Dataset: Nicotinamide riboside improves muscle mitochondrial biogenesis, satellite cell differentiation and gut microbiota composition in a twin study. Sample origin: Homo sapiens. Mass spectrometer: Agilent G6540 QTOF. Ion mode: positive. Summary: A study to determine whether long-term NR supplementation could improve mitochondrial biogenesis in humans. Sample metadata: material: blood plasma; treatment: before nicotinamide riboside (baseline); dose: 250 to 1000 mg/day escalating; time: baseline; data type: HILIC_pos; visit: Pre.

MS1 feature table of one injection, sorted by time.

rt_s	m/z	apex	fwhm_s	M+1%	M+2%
203	385.272	1.1e3	9	-	-
203	237.232	4.1e2	5	-	-
203	504.341	3.8e2	5	-	-
204	918.364	6.0e2	2	-	-
205	1006.073	2.0e3	4	-	-
205	1004.079	1.6e3	3	-	-
205	838.642	1.6e3	2	-	-
205	836.642	1.5e3	2	-	-
205	817.714	1.5e3	3	-	-
205	859.568	1.5e3	2	-	-
205	861.569	1.4e3	2	-	-
205	840.637	1.4e3	2	-	-
205	815.715	1.4e3	3	-	-
205	857.575	1.3e3	2	-	-
205	125.107	1.3e3	8	-	-
205	166.086	1.2e3	4	-	-
205	880.501	1.2e3	2	-	-
205	158.118	1.2e3	4	-	-
205	882.498	1.2e3	2	-	-
205	863.563	1.0e3	2	-	-
205	784.278	9.8e2	2	-	-
205	924.357	9.5e2	3	-	-
205	821.707	8.8e2	2	-	-
205	903.429	8.5e2	4	-	-
205	899.432	8.0e2	2	-	-
205	985.141	7.8e2	3	-	-
205	945.282	7.7e2	4	-	-
205	884.493	7.5e2	2	-	-
205	962.219	7.2e2	4	-	-
205	1229.867	6.6e2	2	-	-
205	947.284	6.5e2	4	-	-
205	920.363	5.7e2	4	-	-
205	1014.067	5.7e2	3	-	-
205	855.577	5.0e2	4	-	-
205	378.318	4.9e2	5	-	-
205	285.298	4.4e2	6	-	-
205	1010.070	2.2e3	4	-	-
205	376.298	1.9e3	4	-	-
205	410.624	1.6e3	7	-	-
205	819.712	1.4e3	2	-	-
205	558.485	1.3e3	5	-	-
205	1012.068	1.2e3	4	-	-
205	55.989	1.2e3	2	-	-
205	364.342	1.1e3	4	-	-
205	488.551	1.0e3	6	-	-
205	708.349	1.0e3	4	-	-
205	796.787	9.9e2	2	-	-
205	636.412	9.9e2	5	-	-
205	712.345	8.3e2	3	-	-
205	943.289	8.1e2	4	-	-
205	782.283	7.6e2	4	-	-
205	408.626	7.6e2	5	-	-
205	414.618	7.5e2	6	-	-
205	989.140	7.4e2	3	-	-
205	490.549	7.2e2	2	-	-
205	983.149	6.4e2	2	-	-
205	860.206	5.2e2	2	-	-
205	564.478	5.2e2	7	-	-
205	786.276	5.0e2	4	-	-
205	571.455	4.7e2	6	-	-
205	788.275	4.5e2	2	-	-
205	162.126	4.3e2	4	-	-
206	264.755	1.9e3	4	-	-
206	334.693	1.7e3	15	-	-
206	560.485	1.5e3	6	-	-
206	412.621	1.4e3	12	-	-
206	634.416	1.3e3	5	-	-
206	486.553	1.3e3	13	-	-
206	562.482	1.3e3	4	-	-
206	710.348	1.1e3	4	-	-
206	340.686	8.4e2	7	-	-
206	522.179	8.2e2	4	-	-
206	638.411	7.8e2	6	-	-
206	191.056	7.3e2	4	-	-
206	556.485	5.0e2	5	-	-
206	706.348	4.9e2	5	-	-
206	416.615	4.2e2	6	-	-
206	364.141	4.1e2	6	-	-
206	432.306	4.0e2	5	-	-
206	484.554	1.3e3	13	-	-
206	966.220	9.4e2	4	-	-
206	190.822	8.2e2	4	-	-
206	758.569	6.4e2	4	-	-
206	266.753	5.6e2	6	-	-
206	149.025	3.8e2	6	-	-
207	482.558	8.2e2	6	-	-
208	71.037	7.5e2	7	-	-
210	244.190	6.3e2	7	-	-
211	227.031	7.0e2	5	-	-
211	281.248	6.3e2	4	-	-
211	203.065	6.2e2	4	-	-
211	497.427	4.9e2	5	-	-
211	542.513	4.4e2	14	-	-
211	541.452	4.2e2	6	-	-
212	225.034	1.3e3	9	-	-
212	276.196	1.0e3	12	-	-
212	191.074	5.1e2	4	-	-
212	219.069	4.7e2	11	-	-
212	768.308	3.9e2	9	-	-
212	145.097	3.8e2	8	-	-
213	366.373	1.3e3	6	-	-
213	614.485	1.0e3	13	-	-
213	594.160	7.0e2	7	-	-
213	195.149	6.9e2	4	-	-
213	544.510	6.2e2	10	-	-
213	1012.069	6.0e2	6	-	-
213	260.072	5.6e2	5	-	-
213	290.105	4.9e2	11	-	-
213	182.081	3.9e2	5	-	-
213	524.368	3.8e2	12	-	-
213	188.826	2.2e3	13	-	-
213	264.756	1.4e3	9	-	-
213	116.891	1.3e3	9	-	-
213	496.340	1.2e3	9	50	-
213	189.059	7.8e2	7	-	-
213	114.065	7.3e2	13	-	-
213	472.576	7.2e2	10	-	-
213	571.457	6.7e2	4	-	-
213	269.976	6.5e2	4	-	-
213	1010.068	6.0e2	5	-	-
213	322.714	6.0e2	19	-	-
213	782.565	5.4e2	8	-	-
213	146.081	5.4e2	4	-	-
213	310.131	4.9e2	5	-	-
213	620.436	4.5e2	9	-	-
213	308.120	4.4e2	4	-	-
213	1014.066	4.2e2	7	-	-
213	273.738	3.9e2	7	-	-
214	336.323	1.9e3	8	19	-
214	376.298	1.7e3	9	-	-
214	283.007	1.3e3	3	-	-
214	301.119	9.4e2	6	-	-
214	1008.074	7.4e2	7	-	-
214	1006.076	7.4e2	5	-	-
214	994.094	7.3e2	9	-	-
214	996.095	7.3e2	6	-	-
214	504.206	5.4e2	8	-	-
214	346.131	5.4e2	10	-	-
214	292.901	4.9e2	4	-	-
214	836.647	4.6e2	10	-	-
214	275.732	4.6e2	4	-	-
214	239.083	4.4e2	7	-	-
214	422.349	4.2e2	15	-	-
214	483.123	4.1e2	9	-	-
214	601.473	3.9e2	6	-	-
214	337.143	1.9e3	9	17	-
214	470.578	1.2e3	9	-	-
214	285.006	8.5e2	5	-	-
214	992.095	6.0e2	7	-	-
214	271.972	5.8e2	6	-	-
214	309.298	5.3e2	10	-	-
214	101.060	5.2e2	6	-	-
214	466.580	5.1e2	4	-	-
214	338.142	5.0e2	5	-	-
214	193.142	4.7e2	12	-	-
214	428.335	4.6e2	10	-	-
214	974.129	4.6e2	4	-	-
214	692.376	4.2e2	7	-	-
214	258.101	4.0e2	7	-	-
214	327.197	3.8e2	4	-	-
215	408.368	2.2e3	44	-	-
215	468.579	9.4e2	7	-	-
215	408.179	8.5e2	5	-	-
215	318.720	7.4e2	15	-	-
215	990.100	7.1e2	7	-	-
215	262.163	6.8e2	6	-	-
215	547.401	6.5e2	9	-	-
215	520.339	6.3e2	10	-	-
215	297.242	6.2e2	9	-	-
215	525.137	5.1e2	4	-	-
215	528.425	5.0e2	5	-	-
215	923.004	4.9e2	11	-	-
216	383.384	2.0e3	10	-	-
216	158.068	1.6e3	10	-	-
216	227.174	1.2e3	4	-	-
216	312.156	1.1e3	11	-	-
216	497.422	7.5e2	8	-	-
216	675.674	6.5e2	7	-	-
216	557.445	6.3e2	9	-	-
216	377.300	6.2e2	4	-	-
216	378.322	5.5e2	7	-	-
216	166.086	5.5e2	5	-	-
216	408.330	4.3e2	7	-	-
216	249.079	4.0e2	6	-	-
216	244.191	1.2e3	23	-	-
216	377.325	1.1e3	23	-	-
216	394.648	7.9e2	11	-	-
216	319.284	7.1e2	7	-	-
216	272.233	6.9e2	3	-	-
216	299.140	6.9e2	10	-	-
216	522.352	6.6e2	12	-	-
216	988.103	6.3e2	8	-	-
216	615.090	5.9e2	7	-	-
216	279.029	5.2e2	5	-	-
216	305.044	4.9e2	9	-	-
216	616.449	4.7e2	8	-	-
216	976.124	4.7e2	9	-	-
216	821.707	4.0e2	13	-	-
216	356.077	4.0e2	4	-	-
217	546.510	6.0e2	9	-	-
